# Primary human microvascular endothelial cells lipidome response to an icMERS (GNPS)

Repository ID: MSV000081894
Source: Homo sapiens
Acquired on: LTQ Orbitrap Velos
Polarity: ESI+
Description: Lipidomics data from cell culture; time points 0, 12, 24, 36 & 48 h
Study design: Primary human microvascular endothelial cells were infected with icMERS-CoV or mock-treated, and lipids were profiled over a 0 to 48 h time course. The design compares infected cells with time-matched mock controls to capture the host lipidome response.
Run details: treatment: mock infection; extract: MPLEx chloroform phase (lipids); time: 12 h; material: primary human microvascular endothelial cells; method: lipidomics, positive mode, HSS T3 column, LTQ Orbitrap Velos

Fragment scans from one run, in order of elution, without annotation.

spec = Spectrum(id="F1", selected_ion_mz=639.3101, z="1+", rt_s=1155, peak_mz=[369.1816, 393.0854, 394.0887, 395.0906, 433.1528, 526.1824, 527.1853, 582.2443, 583.2478, 611.3247, 639.3143], rel_int=[15, 5, 8, 7, 3, 14, 30, 21, 100, 12, 22])

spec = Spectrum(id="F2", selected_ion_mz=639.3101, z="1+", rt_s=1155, peak_mz=[527.3291, 582.3582, 583.2773, 611.3582], rel_int=[3, 20, 100, 20])

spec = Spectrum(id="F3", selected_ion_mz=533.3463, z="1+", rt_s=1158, peak_mz=[123.1355, 225.2415, 244.2551, 255.1843, 269.2762, 279.2119, 283.0516, 347.2294, 379.3944, 390.4065, 391.3251, 392.3095, 403.2911, 420.4053, 421.3325, 428.2505, 445.5438, 457.3144, 459.2563, 470.2404, 473.3772, 474.4211, 475.4200, 476.7309, 477.3730, 487.3120, 488.4071, 497.4541, 498.3900, 501.3928, 514.5269, 515.4753, 516.3701, 517.3349, 522.4839, 524.9246], rel_int=[5, 7, 4, 32, 5, 5, 6, 5, 4, 8, 8, 98, 6, 6, 30, 4, 5, 4, 4, 6, 10, 7, 23, 5, 9, 12, 8, 17, 9, 4, 4, 100, 36, 4, 4, 25])

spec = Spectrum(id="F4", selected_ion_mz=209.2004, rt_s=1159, peak_mz=[121.1334, 125.1245, 135.1377, 149.0608, 151.1403, 153.0843, 163.1335, 167.0752, 173.2191, 191.1116], rel_int=[3, 4, 7, 62, 7, 4, 7, 38, 4, 100])

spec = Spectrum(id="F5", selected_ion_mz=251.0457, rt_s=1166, peak_mz=[97.1114, 109.1484, 111.1045, 121.0718, 123.1032, 125.1413, 135.0988, 137.1147, 139.0466, 149.1398, 151.1496, 153.1728, 155.1884, 163.1283, 165.0906, 167.1700, 177.2298, 179.1920, 191.2119, 193.1223, 195.1464, 205.2493, 209.1156, 215.2507, 232.1930, 233.1827, 233.8935], rel_int=[5, 10, 4, 3, 18, 6, 6, 8, 6, 11, 5, 5, 4, 8, 8, 22, 6, 3, 6, 9, 6, 4, 7, 4, 5, 100, 5])

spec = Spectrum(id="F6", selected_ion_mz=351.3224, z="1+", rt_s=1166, peak_mz=[125.1648, 127.1093, 149.1244, 165.1932, 193.0998, 205.1946, 229.2563, 239.2155, 267.2637, 277.3177, 281.3007, 295.2892, 309.3193, 315.3573, 323.2991, 333.3509, 334.3588, 335.3717], rel_int=[4, 11, 4, 3, 5, 4, 4, 49, 4, 4, 3, 16, 4, 11, 3, 100, 14, 4])

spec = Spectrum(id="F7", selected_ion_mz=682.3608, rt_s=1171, peak_mz=[255.2343, 637.3638, 665.4395], rel_int=[10, 70, 100])

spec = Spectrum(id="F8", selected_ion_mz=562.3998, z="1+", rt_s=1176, peak_mz=[283.2683, 284.3173, 352.4070, 353.4019, 421.3861, 433.4879, 449.3463, 450.3429, 454.4619, 475.3706, 476.3313, 496.1130, 502.4495, 504.4413, 517.3304, 527.3859, 532.1735, 543.4604, 544.4920, 545.3337, 553.9773], rel_int=[19, 3, 10, 4, 3, 6, 4, 4, 4, 6, 11, 4, 4, 3, 5, 6, 12, 7, 22, 16, 100])

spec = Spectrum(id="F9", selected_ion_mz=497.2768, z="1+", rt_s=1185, peak_mz=[391.8817, 417.3995, 424.2913, 435.3536, 437.2211, 441.2105, 442.2901, 443.3006, 453.4026, 463.4481, 479.3655, 480.4196, 481.3895, 489.7382], rel_int=[17, 4, 3, 12, 11, 59, 100, 9, 8, 5, 4, 24, 26, 10])

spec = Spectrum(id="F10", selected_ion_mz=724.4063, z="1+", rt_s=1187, peak_mz=[184.0815, 227.2474, 283.2884, 291.0900, 309.2971, 364.3581, 497.4985, 524.4051, 539.5623, 589.4012, 612.5783, 615.2015, 620.5802, 623.5345, 625.5837, 626.6147, 637.3263, 638.3616, 661.4969, 663.8798, 665.1144, 666.5837, 675.6147, 679.5206, 688.0375, 689.0956, 689.7605, 690.6194, 692.6319, 694.9186, 705.6227, 706.4952, 707.5344, 712.9813, 715.4607, 716.1332], rel_int=[22, 11, 8, 9, 11, 16, 10, 7, 47, 10, 8, 13, 9, 8, 8, 22, 8, 48, 37, 14, 14, 18, 18, 17, 14, 19, 11, 12, 15, 17, 14, 73, 100, 12, 18, 32])

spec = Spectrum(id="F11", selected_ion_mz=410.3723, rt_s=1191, peak_mz=[123.0145, 169.1418, 280.3076, 289.1921, 297.1937, 308.3637, 336.3766, 337.2814, 350.3879, 352.3462, 354.2451, 365.3303, 368.4054, 369.1868, 374.2665, 382.4729, 391.4470, 392.3763, 393.3173], rel_int=[3, 3, 3, 6, 4, 3, 3, 3, 7, 29, 6, 9, 4, 22, 18, 3, 9, 100, 33])

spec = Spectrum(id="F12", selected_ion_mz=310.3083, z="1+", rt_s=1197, peak_mz=[71.9976, 109.1483, 111.1483, 123.1361, 124.0717, 125.1527, 137.1259, 142.0678, 149.1738, 152.1449, 155.1620, 156.1663, 165.2029, 166.1915, 170.2102, 183.2131, 184.1772, 194.2176, 198.1778, 212.1527, 226.2060, 240.2325, 252.2745, 254.2513, 255.2703, 264.2460, 265.2869, 268.2077, 274.3293, 275.3184, 278.2479, 292.2475, 293.2843], rel_int=[14, 5, 14, 6, 3, 6, 3, 10, 3, 4, 3, 14, 3, 5, 24, 3, 48, 4, 70, 80, 87, 97, 22, 100, 4, 3, 8, 34, 13, 5, 15, 71, 19])

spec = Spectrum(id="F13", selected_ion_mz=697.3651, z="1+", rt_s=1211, peak_mz=[323.3629, 504.3759, 599.6039, 610.4599, 628.4873, 637.3981, 639.3382, 669.7004, 678.7147, 679.5366, 680.4742, 688.7850], rel_int=[14, 4, 17, 10, 4, 12, 100, 4, 3, 22, 21, 9])

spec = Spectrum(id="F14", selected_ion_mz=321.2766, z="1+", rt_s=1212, peak_mz=[137.1616, 149.1334, 150.1416, 151.1825, 152.1895, 153.1817, 167.1736, 191.1619, 193.1942, 208.2483, 211.2548, 219.2736, 220.1618, 221.1942, 223.2474, 233.2874, 238.2518, 249.3073, 252.2817, 262.3086, 263.1748, 266.1944, 267.1756, 276.3017, 280.3497, 287.3024, 294.2032, 303.3080, 304.2857, 305.2501], rel_int=[5, 4, 3, 4, 4, 6, 3, 3, 4, 6, 5, 3, 21, 5, 6, 3, 4, 3, 6, 4, 9, 11, 3, 5, 5, 7, 7, 10, 100, 36])

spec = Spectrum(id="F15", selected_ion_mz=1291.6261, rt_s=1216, peak_mz=[421.2491, 568.4370, 588.6121, 635.8816, 643.3550, 652.1876, 655.4606, 660.5793, 673.5214, 820.8304, 868.8178, 931.6194, 969.7638, 990.9932, 991.6050, 1007.5803, 1008.7657, 1010.4599, 1018.5921, 1019.6537, 1035.8175, 1075.2610, 1090.2600, 1132.6841, 1171.2570, 1177.3912, 1187.6334, 1193.6323, 1205.0302, 1213.8405, 1219.6937, 1231.7595, 1233.7804, 1255.9491, 1256.6237, 1273.8398], rel_int=[20, 35, 34, 30, 55, 34, 87, 37, 23, 30, 91, 23, 22, 39, 41, 29, 25, 20, 24, 38, 24, 24, 24, 22, 24, 64, 20, 35, 22, 37, 71, 100, 23, 34, 30, 43])

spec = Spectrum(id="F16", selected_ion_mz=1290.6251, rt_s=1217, peak_mz=[424.4484, 439.7151, 652.6035, 654.3491, 761.7446, 784.6801, 860.6406, 871.9089, 888.9376, 943.6826, 994.4416, 999.6287, 1017.7795, 1033.8672, 1046.9146, 1050.0446, 1053.6971, 1066.3816, 1067.8525, 1098.1279, 1102.9799, 1116.8701, 1126.1415, 1132.8110, 1136.0591, 1147.9884, 1148.9891, 1153.7621, 1166.8351, 1198.7083, 1206.0604, 1208.5814, 1227.8083, 1253.9512, 1272.7557, 1275.2108], rel_int=[11, 12, 12, 20, 11, 11, 13, 13, 18, 18, 10, 13, 12, 19, 14, 16, 22, 13, 13, 26, 21, 18, 42, 100, 20, 37, 55, 28, 11, 20, 22, 15, 15, 24, 20, 11])

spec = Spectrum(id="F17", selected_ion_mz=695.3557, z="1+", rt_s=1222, peak_mz=[227.1750, 307.3499, 309.2098, 637.3984, 639.3928, 664.6531, 665.6265, 677.7654, 678.5532, 686.6384], rel_int=[6, 4, 4, 7, 3, 5, 4, 17, 22, 100])

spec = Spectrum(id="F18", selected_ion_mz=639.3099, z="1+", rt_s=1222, peak_mz=[369.1816, 393.0858, 394.0886, 395.0909, 526.1828, 527.1855, 582.2444, 583.2477, 611.3248, 639.3134], rel_int=[13, 4, 7, 6, 13, 31, 21, 100, 10, 23])

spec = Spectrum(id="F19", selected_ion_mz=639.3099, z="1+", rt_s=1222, peak_mz=[527.2121, 582.4833, 583.3039, 611.3749], rel_int=[3, 27, 100, 20])

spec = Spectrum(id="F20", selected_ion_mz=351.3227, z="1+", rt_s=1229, peak_mz=[95.0656, 109.1122, 123.1429, 127.0438, 135.1615, 137.1616, 149.1615, 151.0763, 163.0923, 165.1886, 191.1519, 205.0438, 209.1918, 229.1797, 239.1725, 249.2561, 267.2135, 291.2154, 293.1885, 295.2047, 305.2999, 315.3321, 333.2674, 334.3039], rel_int=[4, 10, 6, 8, 3, 3, 5, 11, 4, 8, 11, 4, 3, 5, 49, 3, 4, 3, 10, 9, 3, 13, 100, 5])

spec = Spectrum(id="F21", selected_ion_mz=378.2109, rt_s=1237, peak_mz=[96.0378, 112.8855, 123.1155, 141.1883, 172.9103, 220.0822, 228.7807, 304.0820, 350.3372, 360.2985], rel_int=[42, 40, 82, 50, 54, 45, 75, 50, 77, 100])

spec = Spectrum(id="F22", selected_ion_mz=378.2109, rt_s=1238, peak_mz=[99.1007, 111.0274, 113.1119, 115.1319, 123.0860, 124.1072, 133.1534, 195.1998, 196.1011, 206.1893, 238.2947, 266.3130, 280.2669, 294.2181, 305.2242, 306.3206, 318.2957, 319.3296, 322.2620, 331.3258, 342.3869, 343.2776, 346.2724, 360.2785, 361.2871, 363.2968], rel_int=[6, 5, 3, 4, 6, 3, 4, 6, 3, 3, 4, 6, 3, 5, 9, 7, 5, 4, 5, 4, 5, 6, 4, 100, 38, 3])

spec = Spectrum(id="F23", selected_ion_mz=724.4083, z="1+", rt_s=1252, peak_mz=[184.1272, 227.1430, 283.1794, 309.3070, 310.3809, 364.2406, 491.4240, 539.5258, 551.4774, 565.3375, 589.5629, 615.0338, 622.5988, 625.5121, 626.6208, 633.6446, 636.4527, 637.4368, 638.3885, 641.2499, 661.4518, 664.5206, 665.5725, 666.6993, 670.8038, 675.5563, 679.4599, 689.5705, 690.6460, 694.4860, 705.6823, 706.5952, 707.4987, 712.7481, 715.5052, 716.2200], rel_int=[17, 9, 9, 21, 14, 12, 10, 30, 10, 9, 14, 10, 15, 17, 14, 9, 13, 51, 46, 11, 67, 16, 15, 32, 12, 25, 16, 35, 34, 26, 23, 93, 100, 24, 24, 37])

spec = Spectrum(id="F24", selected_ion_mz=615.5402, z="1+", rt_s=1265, peak_mz=[140.1431, 141.1464, 348.2858, 363.2731, 364.2801, 390.2948, 460.4115, 461.4145, 475.3984, 476.4043, 501.4130, 502.4142, 503.4152, 615.5390], rel_int=[25, 3, 1, 1, 1, 1, 7, 4, 4, 10, 2, 8, 11, 100])

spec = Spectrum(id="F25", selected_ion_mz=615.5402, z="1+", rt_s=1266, peak_mz=[140.1075, 364.2967, 460.4051, 461.4091, 475.4047, 476.3876, 501.6529, 502.4420, 503.3954], rel_int=[6, 3, 12, 5, 26, 33, 10, 96, 100])

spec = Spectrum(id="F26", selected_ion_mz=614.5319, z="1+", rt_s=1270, peak_mz=[140.1160, 460.4027, 475.3740, 501.6992, 502.4126], rel_int=[4, 12, 32, 14, 100])

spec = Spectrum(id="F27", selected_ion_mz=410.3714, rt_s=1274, peak_mz=[138.1170, 209.1626, 251.3145, 322.3451, 336.3564, 337.3271, 352.3667, 354.2950, 364.4350, 365.3926, 368.4362, 369.1746, 374.3945, 378.4604, 392.3695, 393.3078, 395.4426], rel_int=[3, 3, 4, 3, 6, 6, 45, 7, 10, 8, 8, 21, 14, 6, 100, 39, 5])

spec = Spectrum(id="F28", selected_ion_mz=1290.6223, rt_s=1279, peak_mz=[383.2045, 475.3489, 568.3226, 614.5098, 654.1593, 691.6771, 706.1977, 746.4441, 750.6111, 854.7404, 907.6199, 927.6397, 960.5844, 971.7969, 989.9197, 1003.9971, 1008.6349, 1033.6542, 1057.8403, 1063.7954, 1065.5590, 1132.8921, 1135.7206, 1139.5536, 1148.6188, 1151.8037, 1171.1371, 1190.7151, 1228.8796, 1230.6504, 1234.6482, 1253.6635, 1254.6974, 1260.5583, 1262.8679, 1272.3191], rel_int=[28, 23, 25, 24, 39, 30, 24, 46, 28, 27, 36, 46, 73, 34, 34, 32, 24, 73, 23, 34, 43, 63, 28, 22, 51, 53, 41, 25, 24, 39, 53, 44, 100, 26, 71, 95])

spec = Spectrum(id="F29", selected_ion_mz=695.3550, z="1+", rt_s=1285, peak_mz=[184.1282, 283.2245, 284.2809, 307.2523, 308.3450, 311.2232, 507.4665, 554.7345, 575.6702, 581.5518, 583.4921, 590.5350, 593.6216, 619.4132, 635.5203, 637.6303, 639.3043, 642.8591, 650.2215, 657.2006, 660.3984, 665.2551, 677.6678, 678.5069, 684.3952, 686.6213], rel_int=[5, 11, 8, 4, 6, 4, 4, 4, 5, 3, 7, 5, 3, 4, 3, 5, 9, 3, 4, 20, 3, 5, 22, 47, 3, 100])

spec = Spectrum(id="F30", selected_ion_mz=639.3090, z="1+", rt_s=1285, peak_mz=[369.1818, 393.0856, 394.0889, 395.0909, 526.1828, 527.1852, 582.2446, 583.2477, 611.3248, 639.3112], rel_int=[6, 5, 8, 7, 14, 30, 22, 100, 5, 18])

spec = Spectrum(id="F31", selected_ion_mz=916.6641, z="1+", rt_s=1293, peak_mz=[309.2582, 335.2923, 353.2108, 441.2373, 637.3250, 855.6951, 856.6453, 898.4141, 899.6346], rel_int=[51, 3, 6, 6, 14, 3, 8, 4, 100])

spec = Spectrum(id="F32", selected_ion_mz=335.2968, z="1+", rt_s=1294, peak_mz=[81.1022, 95.0893, 109.1302, 123.0449, 141.1630, 151.1887, 161.2078, 163.0949, 165.1713, 177.1600, 179.2292, 181.0723, 193.2246, 195.1539, 201.2595, 203.2566, 205.1818, 207.1951, 209.1520, 217.2453, 221.2410, 223.2741, 233.2347, 235.1745, 237.2045, 251.1977, 265.2495, 279.3154, 289.3264, 293.2791, 299.3559, 301.2227, 317.3405], rel_int=[7, 13, 12, 13, 5, 11, 4, 5, 7, 6, 12, 6, 5, 9, 3, 3, 4, 7, 7, 4, 8, 6, 4, 6, 7, 12, 7, 10, 4, 3, 18, 3, 100])

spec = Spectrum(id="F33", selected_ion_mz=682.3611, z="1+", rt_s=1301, peak_mz=[295.2615, 337.0224, 393.0851, 469.1154, 525.1783, 581.2405, 637.3036], rel_int=[4, 14, 23, 8, 48, 100, 11])

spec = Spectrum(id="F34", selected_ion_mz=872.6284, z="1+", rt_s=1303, peak_mz=[309.2529, 353.2254, 441.3475, 687.6314, 812.5992, 854.9359, 855.5969], rel_int=[44, 4, 3, 6, 4, 10, 100])

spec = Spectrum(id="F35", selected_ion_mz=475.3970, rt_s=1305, peak_mz=[321.3318, 363.2913, 364.3097, 403.4064, 419.2336, 457.3393, 460.4334, 466.5243], rel_int=[12, 45, 4, 4, 100, 6, 11, 4])

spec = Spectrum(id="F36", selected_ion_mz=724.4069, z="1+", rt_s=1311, peak_mz=[184.1522, 234.0201, 291.2902, 309.2986, 349.0913, 358.4284, 387.1174, 416.2682, 503.5061, 538.4217, 539.5815, 588.4392, 615.4762, 625.5840, 626.6496, 637.4365, 638.4567, 648.3533, 650.2370, 661.2867, 664.5537, 665.5571, 666.5522, 668.4023, 675.5551, 678.3258, 680.7397, 681.5894, 686.5827, 688.6815, 689.5405, 690.5401, 706.5323, 707.5363, 712.9985, 715.6155], rel_int=[12, 8, 7, 18, 8, 8, 23, 7, 12, 10, 36, 7, 12, 8, 13, 13, 50, 10, 14, 59, 12, 15, 17, 13, 10, 19, 7, 10, 12, 21, 25, 24, 100, 76, 13, 75])

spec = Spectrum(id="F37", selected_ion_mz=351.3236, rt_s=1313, peak_mz=[95.1056, 109.0944, 123.0887, 127.0535, 137.1817, 151.1984, 165.1780, 191.1804, 193.1793, 229.2770, 239.1978, 277.3326, 293.3562, 295.3478, 309.3072, 315.3847, 333.3204, 334.2517], rel_int=[4, 9, 7, 11, 4, 13, 4, 11, 5, 3, 57, 3, 12, 10, 3, 17, 100, 5])

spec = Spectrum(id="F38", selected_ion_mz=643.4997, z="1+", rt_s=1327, peak_mz=[98.0959, 140.1068, 291.1922, 377.2526, 378.2602, 402.2607, 445.3147, 458.3220, 475.3126, 489.3775, 501.3765, 514.3841, 531.3746, 557.4392, 571.4567, 643.5000], rel_int=[3, 14, 4, 33, 6, 7, 100, 3, 10, 40, 6, 4, 44, 26, 3, 42])

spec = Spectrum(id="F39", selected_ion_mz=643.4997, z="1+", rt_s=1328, peak_mz=[378.2692, 445.3351, 475.3197, 490.4331, 501.4781, 531.3810, 557.4207, 587.4538, 613.5172, 625.5050], rel_int=[5, 11, 5, 5, 3, 100, 19, 3, 5, 3])

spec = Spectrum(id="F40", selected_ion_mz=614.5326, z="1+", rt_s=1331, peak_mz=[140.1312, 460.4425, 475.4225, 502.4525, 503.4110, 599.5144], rel_int=[5, 12, 30, 100, 4, 3])
